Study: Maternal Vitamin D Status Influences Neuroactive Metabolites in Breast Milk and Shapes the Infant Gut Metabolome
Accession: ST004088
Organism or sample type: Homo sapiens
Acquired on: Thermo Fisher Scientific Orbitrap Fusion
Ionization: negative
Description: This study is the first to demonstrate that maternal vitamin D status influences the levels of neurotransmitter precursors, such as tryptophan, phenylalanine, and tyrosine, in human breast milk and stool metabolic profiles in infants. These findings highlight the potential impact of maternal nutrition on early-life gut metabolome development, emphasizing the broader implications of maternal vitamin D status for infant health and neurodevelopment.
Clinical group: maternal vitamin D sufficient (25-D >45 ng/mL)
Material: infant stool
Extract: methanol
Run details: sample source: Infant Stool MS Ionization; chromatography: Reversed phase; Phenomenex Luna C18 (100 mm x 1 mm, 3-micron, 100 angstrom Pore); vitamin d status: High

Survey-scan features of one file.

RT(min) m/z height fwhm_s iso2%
25.52 100.934 5.0e4 4 -
25.53 144.067 3.9e4 6 -
25.54 115.921 6.7e4 2 -
25.58 112.986 7.7e4 10 -
25.58 362.982 2.3e4 6 -
25.59 202.071 2.3e4 12 -
25.60 362.956 2.4e4 11 -
25.61 144.923 7.3e4 19 -
25.61 115.921 7.0e4 7 -
25.62 100.934 5.3e4 7 -
25.62 117.929 5.1e4 6 -
25.62 169.993 2.3e4 57 -
25.67 362.983 2.4e4 9 -
25.68 202.072 1.9e4 3 -
25.70 115.921 6.7e4 4 -
25.70 117.929 4.8e4 2 -
25.71 412.188 6.3e4 20 -
25.71 362.983 2.5e4 4 -
25.73 100.934 5.0e4 7 -
25.73 117.929 4.5e4 4 -
25.75 115.921 7.0e4 4 -
25.76 362.956 2.1e4 7 -
25.78 112.986 7.2e4 13 -
25.82 115.921 7.2e4 4 -
25.84 117.929 4.2e4 3 -
25.85 362.983 2.2e4 5 -
25.86 117.019 3.6e4 34 -
25.87 362.956 2.2e4 8 -
25.90 117.929 4.2e4 2 -
25.93 112.986 7.0e4 3 -
25.93 100.934 6.0e4 3 -
25.93 117.929 4.4e4 4 -
25.93 115.921 7.2e4 4 -
25.93 362.956 2.2e4 8 -
25.98 117.929 4.1e4 3 -
26.01 132.923 2.8e4 35 -
26.02 115.921 7.0e4 5 -
26.02 100.934 5.9e4 3 -
26.02 129.056 2.4e4 14 -
26.03 112.986 7.1e4 11 -
26.06 115.921 7.0e4 2 -
26.07 362.983 2.0e4 8 -
26.12 115.921 6.8e4 4 -
26.12 362.956 2.0e4 13 -
26.14 144.923 7.4e4 18 -
26.14 115.921 7.0e4 3 -
26.15 362.982 2.7e4 7 -
26.15 202.071 1.9e4 4 -
26.18 115.921 6.5e4 3 -
26.18 100.934 6.1e4 11 -
26.19 144.923 8.0e4 5 -
26.19 112.986 6.9e4 5 -
26.22 129.056 2.4e4 31 -
26.22 362.956 2.3e4 4 -
26.23 115.921 7.8e4 6 -
26.23 117.929 4.1e4 6 -
26.23 474.241 1.8e4 3 -
26.26 112.986 5.7e4 3 -
26.26 100.934 5.3e4 3 -
26.26 362.956 2.1e4 9 -
26.27 362.983 2.1e4 14 -
26.28 100.934 5.4e4 4 -
26.31 115.921 6.5e4 3 -
26.34 112.986 6.4e4 5 -
26.34 202.071 2.5e4 12 -
26.35 115.921 8.0e4 4 -
26.37 144.923 9.0e4 14 -
26.37 100.934 7.2e4 7 -
26.37 112.986 5.8e4 3 -
26.37 362.958 2.0e4 5 -
26.39 117.929 3.8e4 6 -
26.39 362.956 2.2e4 13 -
26.44 158.082 7.8e4 12 -
26.49 202.072 2.1e4 9 -
26.50 362.982 2.1e4 3 -
26.50 100.934 5.5e4 7 -
26.50 117.929 3.5e4 4 -
26.50 192.929 1.8e4 7 -
26.52 112.986 6.2e4 10 -
26.52 144.923 7.9e4 5 -
26.54 117.929 3.7e4 4 -
26.56 115.921 7.4e4 13 -
26.59 100.934 6.4e4 4 -
26.60 362.983 2.1e4 12 -
26.62 115.921 7.9e4 13 -
26.62 493.224 4.3e4 5 -
26.62 519.391 3.3e4 7 -
26.62 617.482 3.1e4 5 -
26.62 362.956 2.8e4 15 -
26.62 413.200 2.7e4 5 -
26.63 144.923 7.4e4 5 -
26.63 100.934 7.0e4 3 -
26.63 112.986 5.3e4 3 -
26.63 117.929 3.8e4 3 -
26.63 576.956 2.0e4 5 -
26.65 134.895 2.3e4 14 -
26.65 362.980 2.0e4 8 -
26.66 202.085 2.1e4 8 -
26.74 202.071 1.8e4 5 -
26.75 100.934 7.2e4 7 -
